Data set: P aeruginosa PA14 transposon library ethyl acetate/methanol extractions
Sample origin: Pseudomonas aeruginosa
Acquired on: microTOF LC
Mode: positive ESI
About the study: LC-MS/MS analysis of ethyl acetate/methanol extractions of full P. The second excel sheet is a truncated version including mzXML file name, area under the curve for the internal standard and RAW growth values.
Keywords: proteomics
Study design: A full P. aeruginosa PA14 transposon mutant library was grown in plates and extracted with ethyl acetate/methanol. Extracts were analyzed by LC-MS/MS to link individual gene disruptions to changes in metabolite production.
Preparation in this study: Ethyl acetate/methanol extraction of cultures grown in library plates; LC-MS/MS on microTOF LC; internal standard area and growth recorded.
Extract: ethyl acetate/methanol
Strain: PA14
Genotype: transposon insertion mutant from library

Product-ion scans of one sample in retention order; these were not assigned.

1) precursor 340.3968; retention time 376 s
{340.393, 1.00} / {338.290, 0.05} / {298.166, 0.05} / {294.184, 0.05} / {285.137, 0.06} / {235.237, 0.04} / {201.134, 0.04} / {197.068, 0.04} / {189.080, 0.05} / {180.177, 0.05} / {171.114, 0.06} / {146.074, 0.06} / {123.112, 0.08} / {95.083, 0.04}

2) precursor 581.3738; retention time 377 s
{566.556, 0.09} / {565.373, 0.13} / {563.365, 0.10} / {435.303, 0.09} / {423.211, 0.09} / {411.208, 0.14} / {394.368, 0.10} / {369.353, 0.43} / {368.346, 1.00} / {328.312, 0.09} / {317.284, 0.10} / {313.090, 0.14} / {312.218, 0.09} / {311.297, 0.16} / {296.090, 0.11} / {257.216, 0.09} / {237.138, 0.10} / {185.079, 0.12} / {179.144, 0.09} / {151.139, 0.10} / {123.120, 0.12} / {102.090, 0.09}

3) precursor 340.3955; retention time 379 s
{340.393, 1.00} / {338.191, 0.09} / {323.181, 0.07} / {258.157, 0.05} / {255.125, 0.07} / {250.120, 0.06} / {249.123, 0.05} / {201.089, 0.08} / {198.081, 0.09} / {142.118, 0.06} / {97.101, 0.10}

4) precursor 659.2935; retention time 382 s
{659.288, 1.00} / {657.410, 0.05} / {656.512, 0.05} / {394.071, 0.05} / {391.166, 0.04} / {382.291, 0.05} / {375.233, 0.07} / {337.038, 0.04} / {321.317, 0.04} / {271.107, 0.04} / {260.992, 0.06} / {193.160, 0.05} / {147.108, 0.04} / {121.098, 0.06}

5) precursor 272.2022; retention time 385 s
{272.201, 1.00} / {270.182, 0.70} / {258.186, 0.06} / {242.141, 0.08} / {201.098, 0.06} / {200.105, 0.09} / {188.066, 0.07} / {187.097, 0.15} / {186.082, 0.08} / {185.082, 0.27} / {184.072, 0.42} / {175.085, 0.09} / {172.078, 0.11} / {168.077, 0.19} / {159.065, 0.45} / {158.058, 0.07} / {156.080, 0.09} / {146.055, 0.08} / {133.110, 0.06} / {105.039, 0.07} / {93.056, 0.08}

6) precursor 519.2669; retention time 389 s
{519.262, 1.00} / {517.262, 0.16} / {516.383, 0.27} / {516.267, 0.14} / {504.253, 0.06} / {471.346, 0.08} / {443.243, 0.06} / {419.229, 0.07} / {364.182, 0.10} / {363.165, 0.17} / {327.204, 0.06} / {308.087, 0.08} / {307.114, 0.09} / {291.099, 0.08} / {289.188, 0.09} / {286.193, 0.08} / {251.047, 0.19} / {250.180, 0.06} / {220.064, 0.06} / {219.100, 0.11} / {202.129, 0.07} / {87.038, 0.10}

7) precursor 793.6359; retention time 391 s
{362.299, 0.09} / {267.171, 0.05} / {266.172, 0.27} / {251.181, 0.12} / {250.178, 1.00} / {249.168, 0.05} / {248.157, 0.05} / {222.180, 0.18} / {221.175, 0.97} / {206.150, 0.10} / {192.133, 0.07} / {178.116, 0.09} / {165.113, 0.05} / {164.100, 0.08} / {94.022, 0.08} / {81.020, 0.05}

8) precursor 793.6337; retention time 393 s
{538.482, 0.07} / {407.327, 0.07} / {406.323, 0.31} / {405.220, 0.09} / {362.300, 0.08} / {287.186, 0.07} / {279.153, 0.07} / {266.173, 0.47} / {251.182, 0.19} / {250.177, 0.81} / {249.181, 0.09} / {236.164, 0.14} / {222.176, 0.11} / {221.175, 1.00} / {220.164, 0.10} / {208.155, 0.08} / {206.142, 0.16} / {178.122, 0.18} / {165.106, 0.10} / {152.066, 0.08} / {123.063, 0.08} / {94.022, 0.07}

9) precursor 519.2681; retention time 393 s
{517.388, 0.53} / {516.387, 0.33} / {498.689, 0.34} / {477.218, 0.43} / {441.487, 0.33} / {419.228, 0.76} / {365.165, 0.50} / {364.165, 0.60} / {363.177, 1.00} / {307.105, 0.83} / {263.717, 0.74} / {260.169, 0.52} / {251.045, 0.93} / {243.143, 0.48} / {242.091, 0.36} / {225.104, 0.36} / {205.104, 0.53} / {147.108, 0.53} / {116.053, 0.43}

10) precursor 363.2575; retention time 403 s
{361.240, 0.11} / {340.315, 0.07} / {315.221, 0.06} / {235.159, 0.06} / {226.099, 0.08} / {189.159, 0.15} / {184.135, 0.11} / {166.987, 0.07} / {150.029, 0.08} / {149.022, 1.00} / {121.028, 0.13} / {97.063, 0.11}

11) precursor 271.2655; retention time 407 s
{258.173, 0.20} / {238.022, 0.16} / {214.983, 0.12} / {214.119, 0.14} / {211.757, 0.11} / {200.087, 0.11} / {198.095, 0.11} / {187.053, 0.11} / {186.084, 0.22} / {185.080, 0.61} / {184.075, 0.71} / {180.084, 0.12} / {175.073, 0.12} / {174.079, 0.18} / {172.073, 0.31} / {171.106, 0.10} / {168.077, 0.19} / {159.067, 1.00} / {157.978, 0.15} / {130.075, 0.12}

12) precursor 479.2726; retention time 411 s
{479.269, 1.00} / {477.358, 0.09} / {476.356, 0.05} / {462.436, 0.06} / {440.324, 0.07} / {439.327, 0.07} / {393.287, 0.08} / {378.290, 0.09} / {354.177, 0.08} / {328.983, 0.11} / {327.309, 0.07} / {313.188, 0.07} / {282.122, 0.05} / {249.154, 0.06} / {223.167, 0.06} / {218.121, 0.07} / {142.940, 0.06}
